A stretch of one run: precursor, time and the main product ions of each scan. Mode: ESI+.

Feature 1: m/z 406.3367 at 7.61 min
168.046 7
183.068 7
206.943 6
249.170 7
337.103 7
360.321 13
361.320 7
364.302 7
399.358 7
406.337 100

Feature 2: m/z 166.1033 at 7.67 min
81.039 4
84.044 4
105.003 4
107.064 4
124.088 64
125.075 8
125.987 4
148.044 3
148.088 4
166.101 100

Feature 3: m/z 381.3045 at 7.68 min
109.103 6
164.083 8
253.105 6
321.313 8
337.170 6
338.345 13
339.180 8
357.204 12
379.144 9
381.306 100

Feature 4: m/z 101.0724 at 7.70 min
74.940 6
83.086 16
101.073 100

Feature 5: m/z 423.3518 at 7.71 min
80.953 13
93.069 8
166.119 11
197.058 14
237.118 13
284.835 10
304.139 10
353.250 13
421.238 28
423.351 100

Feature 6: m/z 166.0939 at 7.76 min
120.083 4
124.062 4
124.089 100
124.165 4
125.070 5
125.099 8
126.061 5
148.089 10

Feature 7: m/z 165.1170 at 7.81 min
83.063 24
85.042 17
107.061 18
121.080 35
123.080 17
124.088 100
125.068 18
125.093 17
148.088 34
149.084 17

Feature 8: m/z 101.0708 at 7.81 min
77.970 10
83.084 9
84.091 9
98.010 11
101.073 100

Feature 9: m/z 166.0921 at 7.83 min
85.039 3
102.967 5
107.063 4
124.089 100
125.074 16
125.100 4
136.935 5
147.123 5
148.092 6
149.073 5

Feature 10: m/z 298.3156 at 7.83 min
80.946 8
107.054 11
161.101 11
184.892 14
191.098 10
195.014 9
252.881 12
256.268 13
263.142 8
298.313 100

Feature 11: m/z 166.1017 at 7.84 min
107.066 6
123.096 3
124.090 53
125.086 6
126.067 4
143.969 3
143.998 3
148.088 9
150.072 4
166.101 100

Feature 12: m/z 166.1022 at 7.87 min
81.043 3
83.064 6
84.046 3
107.062 3
124.089 60
125.087 6
126.073 3
148.088 7
151.017 4
166.100 100

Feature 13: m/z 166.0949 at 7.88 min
84.047 3
108.006 5
108.057 4
120.980 3
123.045 7
124.088 100
125.074 4
126.071 4
148.092 8
149.070 4

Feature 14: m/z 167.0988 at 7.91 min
84.043 5
124.089 100
125.067 9
125.085 26
126.076 9
148.087 6
149.085 7
149.109 7
151.016 15
167.101 53

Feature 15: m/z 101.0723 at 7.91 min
83.032 5
83.086 16
101.073 100

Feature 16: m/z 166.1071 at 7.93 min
81.044 6
84.046 6
107.067 5
124.088 100
125.086 12
126.066 7
126.118 4
148.085 4
164.014 4
164.191 5

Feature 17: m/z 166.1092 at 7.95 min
84.050 15
123.094 5
124.065 8
124.089 100
124.132 8
125.073 7
125.104 4
148.092 6
148.986 6
150.104 6

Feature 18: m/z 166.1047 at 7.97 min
84.046 6
85.076 3
97.076 5
107.061 5
124.089 100
125.092 8
148.089 15
149.093 7

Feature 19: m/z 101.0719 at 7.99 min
83.076 6
99.005 7
101.073 100

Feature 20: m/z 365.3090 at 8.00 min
90.978 13
123.044 12
163.113 12
184.892 17
226.952 24
234.107 13
252.885 18
276.759 14
320.879 18
365.309 100

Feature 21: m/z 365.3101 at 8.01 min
138.095 27
145.086 22
158.971 38
168.043 31
184.892 19
191.015 22
197.089 27
263.103 20
320.829 24
365.308 100

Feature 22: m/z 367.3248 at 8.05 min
113.122 8
197.081 7
233.020 7
251.098 7
311.193 7
339.179 7
365.149 30
365.194 10
365.308 12
367.323 100

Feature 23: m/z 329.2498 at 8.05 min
82.024 10
127.089 13
135.119 10
149.062 22
195.101 9
249.260 10
263.901 9
315.247 12
327.317 11
329.247 100

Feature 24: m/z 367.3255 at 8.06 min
107.086 3
111.122 4
162.999 4
169.036 5
281.048 3
309.135 3
351.097 3
365.093 3
365.143 29
367.326 100

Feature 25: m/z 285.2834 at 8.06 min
87.046 9
113.064 9
121.108 8
137.132 11
141.165 15
203.050 11
215.915 10
229.095 8
243.142 8
285.285 100

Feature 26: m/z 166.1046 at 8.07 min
84.043 3
107.065 4
124.089 73
125.077 6
166.101 100

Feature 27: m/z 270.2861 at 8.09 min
96.089 3
189.117 3
200.090 2
205.148 2
230.124 3
231.126 3
252.257 3
253.065 3
253.184 3
270.284 100

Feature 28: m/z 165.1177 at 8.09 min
83.062 4
107.062 5
124.055 5
124.089 100
125.086 6
126.076 5
137.073 3
148.072 6
148.091 11
165.117 19

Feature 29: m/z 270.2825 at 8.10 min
85.103 4
87.973 4
134.072 3
144.999 4
172.012 3
212.077 3
213.116 5
230.142 11
253.115 4
270.284 100

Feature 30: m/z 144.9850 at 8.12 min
76.932 9
85.041 7
103.937 5
104.046 18
117.979 5
121.969 100
123.969 6
129.032 8
131.964 18
144.983 29

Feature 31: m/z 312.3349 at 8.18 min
85.068 57
106.895 95
117.958 55
127.109 57
137.069 77
137.100 77
174.990 52
187.060 50
270.293 100
273.179 73

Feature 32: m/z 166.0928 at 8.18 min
81.045 3
124.090 100
125.093 6

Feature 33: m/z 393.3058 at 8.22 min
149.026 100
150.034 8
150.113 6
151.079 5
167.039 24
182.996 6
277.156 5
346.793 7
377.329 8
393.305 27

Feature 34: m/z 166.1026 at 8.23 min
81.046 3
82.029 3
107.063 4
123.089 3
124.090 74
125.074 17
126.081 4
149.074 5
150.056 3
166.102 100

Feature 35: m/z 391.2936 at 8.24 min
109.103 11
149.026 100
209.032 6
281.183 7
317.776 8
323.165 6
332.133 5
345.103 10
389.267 12
389.305 9

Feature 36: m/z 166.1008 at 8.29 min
83.062 6
104.121 5
107.063 3
108.051 3
122.074 3
123.093 3
124.089 93
125.090 5
148.087 8
166.102 100

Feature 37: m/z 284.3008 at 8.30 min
80.947 4
84.077 5
111.119 5
156.063 4
205.087 4
226.070 5
245.046 5
250.072 5
261.911 6
284.301 100

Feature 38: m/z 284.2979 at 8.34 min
111.085 3
113.102 4
125.138 3
138.104 3
148.100 3
168.044 3
218.924 4
245.844 4
257.199 3
284.302 100

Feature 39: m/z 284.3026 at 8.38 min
80.953 4
83.057 2
83.087 4
85.102 4
97.112 2
223.123 3
226.238 2
244.911 2
261.913 2
284.301 100

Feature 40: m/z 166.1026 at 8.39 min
81.048 5
84.046 7
107.063 7
109.075 5
124.090 73
125.074 14
148.061 3
149.072 7
150.071 8
166.102 100

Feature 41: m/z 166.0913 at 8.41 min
83.060 3
84.045 6
107.057 5
112.989 3
124.089 100
125.073 11
131.057 3
148.086 4
149.095 4

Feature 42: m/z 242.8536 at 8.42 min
90.980 49
143.095 32
160.093 35
161.106 25
161.138 37
173.984 29
184.897 100
187.100 28
216.121 37

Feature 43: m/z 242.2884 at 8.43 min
85.105 12
112.051 6
116.084 10
157.079 6
184.900 8
242.291 100

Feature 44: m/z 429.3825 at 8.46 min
81.072 4
90.976 4
105.006 4
148.011 6
208.914 5
226.958 29
293.131 4
427.312 20
427.367 5
429.383 100

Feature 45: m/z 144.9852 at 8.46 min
85.041 13
104.046 5
121.943 4
121.969 100
131.965 9
144.986 26

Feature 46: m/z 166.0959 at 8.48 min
81.043 4
84.049 4
102.126 6
120.088 3
123.092 4
124.090 100
125.077 10
149.079 7
150.107 4
163.822 5

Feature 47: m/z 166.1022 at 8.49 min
83.059 4
85.079 3
107.060 5
124.088 91
125.093 9
148.089 11
150.071 4
166.099 100

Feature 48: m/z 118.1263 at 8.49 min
76.936 96
100.115 100
112.954 88

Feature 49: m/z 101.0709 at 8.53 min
83.086 5
101.071 100

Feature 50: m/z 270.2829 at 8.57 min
107.061 6
129.049 4
172.086 6
173.073 5
184.895 5
213.064 5
214.111 4
230.138 18
251.201 5
270.279 100

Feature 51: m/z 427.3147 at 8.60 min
90.977 14
125.098 6
159.120 5
193.091 5
226.946 5
252.871 5
381.395 5
425.212 7
425.365 6
427.311 100

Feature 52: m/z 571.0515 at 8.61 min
87.044 13
184.892 8
191.025 7
200.957 7
233.173 9
327.219 8
427.309 9
428.332 8
568.560 17
571.054 100

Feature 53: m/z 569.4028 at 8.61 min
117.088 55
163.005 89
175.133 100
226.951 50
295.925 56
300.286 100
427.313 86
549.677 55
562.001 55
567.253 56

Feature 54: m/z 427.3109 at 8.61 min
90.976 27
156.006 7
157.100 6
165.090 8
178.099 6
184.894 8
226.958 9
301.142 6
314.842 7
427.314 100

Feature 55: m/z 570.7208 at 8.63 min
81.033 8
117.091 8
133.087 8
184.890 9
186.122 15
247.833 9
273.188 9
300.292 7
568.562 7
570.718 100

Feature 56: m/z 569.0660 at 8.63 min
81.030 54
157.104 73
184.888 79
186.129 55
215.145 58
248.165 100
286.854 58
291.222 59
409.321 56
567.352 56

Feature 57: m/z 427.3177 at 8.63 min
90.978 100
118.978 37
158.968 60
172.999 37
184.892 48
226.954 72
229.054 35
311.833 39
335.154 38
371.144 34

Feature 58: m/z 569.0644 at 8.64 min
117.093 70
165.093 40
186.125 100
215.147 83
273.185 43
282.284 33
397.180 33
427.315 46
553.395 49
566.560 37

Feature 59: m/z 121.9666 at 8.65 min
82.962 40
93.959 47
95.061 40
121.966 100

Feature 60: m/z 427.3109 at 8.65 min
87.977 8
90.976 19
158.963 12
209.092 9
211.130 8
216.009 8
242.847 13
368.896 9
425.225 14
427.308 100

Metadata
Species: Homo sapiens
Instrument: impact
Study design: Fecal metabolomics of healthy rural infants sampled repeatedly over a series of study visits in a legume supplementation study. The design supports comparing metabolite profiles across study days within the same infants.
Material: feces
Method: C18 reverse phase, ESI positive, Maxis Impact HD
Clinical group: healthy
Extract: ethanol-water (9:1)
Time: day 2
Dataset: Malawi Legume Study
